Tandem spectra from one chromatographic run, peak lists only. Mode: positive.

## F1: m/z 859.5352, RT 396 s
+++ (above 33% of base peak): 355.197, 381.249, 440.250, 454.265, 626.424, 627.426, 667.378
++ (8-33%): 256.130, 296.197, 356.200, 426.270, 441.252, 455.269, 509.308, 568.308, 612.406, 650.425, 668.381, 738.416, 823.470, 824.472
+ (below 8%): 211.146, 341.217, 382.252, 510.311, 565.373, 582.326, 608.413, 628.430, 639.383, 653.395, 669.384, 681.396, 721.457, 739.418, 806.520

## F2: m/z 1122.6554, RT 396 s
+++ (above 33% of base peak): 454.265, 681.392, 752.431, 837.484
++ (8-33%): 256.131, 355.199, 369.214, 455.267, 468.281, 469.284, 582.322, 682.394, 683.398, 753.432, 838.487, 924.519, 1122.656
+ (below 8%): 270.146, 299.175, 327.200, 341.184, 356.203, 370.214, 384.222, 440.256, 456.271, 583.325, 584.328, 596.335, 667.376, 669.402, 754.440, 839.488, 925.521, 1019.591, 1020.588

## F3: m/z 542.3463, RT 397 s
+++ (above 33% of base peak): 107.091, 145.104, 157.105, 173.099, 187.113, 191.108, 249.163
++ (8-33%): 105.075, 119.090, 121.106, 131.089, 133.104, 134.049, 135.120, 143.088, 147.120, 155.088, 161.099, 161.135, 171.118, 174.102, 175.113, 183.119, 185.098, 185.134, 195.118, 197.134, 207.118, 209.132, 211.114, 213.128, 223.149, 225.129, 251.178, 267.175, 376.307

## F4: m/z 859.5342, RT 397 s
+++ (above 33% of base peak): 355.197, 381.250, 454.265, 626.424, 667.380
++ (8-33%): 184.074, 256.129, 296.197, 356.202, 382.253, 426.271, 440.252, 455.268, 509.309, 582.324, 612.409, 627.426, 639.384, 650.423, 668.381, 738.416, 739.421, 823.472, 824.473
+ (below 8%): 246.183, 327.204, 441.253, 510.313, 511.326, 565.368, 568.312, 608.411, 628.433, 651.428, 681.391, 806.518

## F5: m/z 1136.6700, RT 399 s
+++ (above 33% of base peak): 355.196, 440.249, 468.281, 695.411, 738.413, 851.502
++ (8-33%): 256.130, 270.143, 369.213, 441.254, 469.288, 568.309, 596.341, 626.422, 653.363, 654.361, 696.413, 739.415, 766.446, 767.441, 852.503, 938.531, 1136.678
+ (below 8%): 356.202, 370.214, 383.227, 442.252, 454.262, 597.343, 612.404, 627.425, 655.362, 681.385, 697.432, 740.419, 853.508

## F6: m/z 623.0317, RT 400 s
+++ (above 33% of base peak): 296.196, 477.989, 540.005, 623.031
++ (8-33%): 183.152, 211.146, 324.228, 331.953, 381.246, 393.971, 413.975, 415.973, 455.986, 475.993, 541.009, 558.016
+ (below 8%): 269.937, 287.947, 289.943, 291.938, 351.959, 352.944, 353.955, 373.962, 409.282, 457.984, 478.989

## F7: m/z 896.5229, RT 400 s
+++ (above 33% of base peak): 648.404, 896.524
++ (8-33%): 369.211, 454.265, 468.279, 626.420, 649.402, 660.407, 681.393, 682.393, 695.411, 893.514, 894.018, 894.517
+ (below 8%): 184.076, 246.181, 256.128, 270.141, 296.195, 370.213, 381.247, 455.270, 456.268, 467.312, 469.282, 531.285, 582.323, 661.408, 662.425, 664.376, 696.414, 752.427, 753.431, 837.482, 838.490, 895.021

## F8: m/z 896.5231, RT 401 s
+++ (above 33% of base peak): 896.521
++ (8-33%): 369.211, 454.265, 648.404, 681.394, 682.392, 893.513, 894.016, 894.517
+ (below 8%): 270.145, 296.195, 355.193, 370.216, 381.250, 455.268, 456.274, 468.284, 469.286, 510.315, 572.810, 582.327, 626.423, 627.426, 649.409, 650.414, 660.405, 661.406, 664.379, 683.401, 695.409, 752.427, 753.435, 837.481, 838.486, 839.492, 895.018

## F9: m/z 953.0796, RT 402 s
+++ (above 33% of base peak): 440.248, 769.482, 770.484
++ (8-33%): 282.183, 355.197, 395.263, 441.250, 523.322, 544.364, 652.364, 653.360, 654.363, 738.418, 739.415, 771.483, 851.502
+ (below 8%): 229.155, 270.146, 283.182, 356.199, 357.210, 375.223, 377.324, 378.321, 396.269, 399.256, 484.308, 524.319, 545.369, 568.304, 648.402, 655.360, 740.421, 852.507, 938.517, 949.646

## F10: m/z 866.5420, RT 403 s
+++ (above 33% of base peak): 355.197, 381.249, 454.266, 626.424, 681.393
++ (8-33%): 256.131, 296.196, 356.199, 369.213, 426.270, 455.268, 509.306, 582.324, 612.409, 627.427, 653.396, 667.379, 682.400, 752.433, 753.432, 837.483, 838.484
+ (below 8%): 184.076, 327.202, 341.216, 382.250, 440.248, 456.271, 468.280, 510.314, 565.373, 628.428, 650.424, 721.465, 738.413, 806.520

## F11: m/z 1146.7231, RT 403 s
+++ (above 33% of base peak): 612.409, 626.421, 627.423
++ (8-33%): 369.211, 454.264, 468.282, 469.286, 509.307, 544.366, 613.415, 648.406, 681.390, 682.396, 695.407, 696.412, 837.484, 1122.654, 1123.667, 1136.667
+ (below 8%): 246.181, 381.253, 442.269, 545.363, 628.424, 640.436, 641.442, 666.437, 669.407, 752.429, 838.495, 851.505, 897.573, 911.597, 912.595, 1053.675, 1067.681

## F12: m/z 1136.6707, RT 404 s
+++ (above 33% of base peak): 369.213, 468.282, 695.409
++ (8-33%): 270.146, 469.284, 596.338, 696.410, 766.450, 767.451, 851.506, 852.508
+ (below 8%): 175.110, 184.076, 199.109, 256.130, 355.189, 370.211, 377.322, 385.229, 454.268, 470.289, 544.366, 566.348, 597.341, 653.355, 669.393, 681.395, 697.414, 768.473, 809.576, 853.495, 920.516, 938.534, 1034.627, 1136.679

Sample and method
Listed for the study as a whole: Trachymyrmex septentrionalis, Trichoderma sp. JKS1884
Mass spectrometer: maXis
Study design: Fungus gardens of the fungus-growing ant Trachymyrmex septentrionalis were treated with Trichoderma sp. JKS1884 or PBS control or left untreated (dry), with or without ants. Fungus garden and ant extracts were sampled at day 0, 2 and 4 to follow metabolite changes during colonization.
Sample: material: fungus garden; time: day 4; treatment: Trichoderma sp. JKS1884; extract: dichloromethane:methanol 2:1
Project: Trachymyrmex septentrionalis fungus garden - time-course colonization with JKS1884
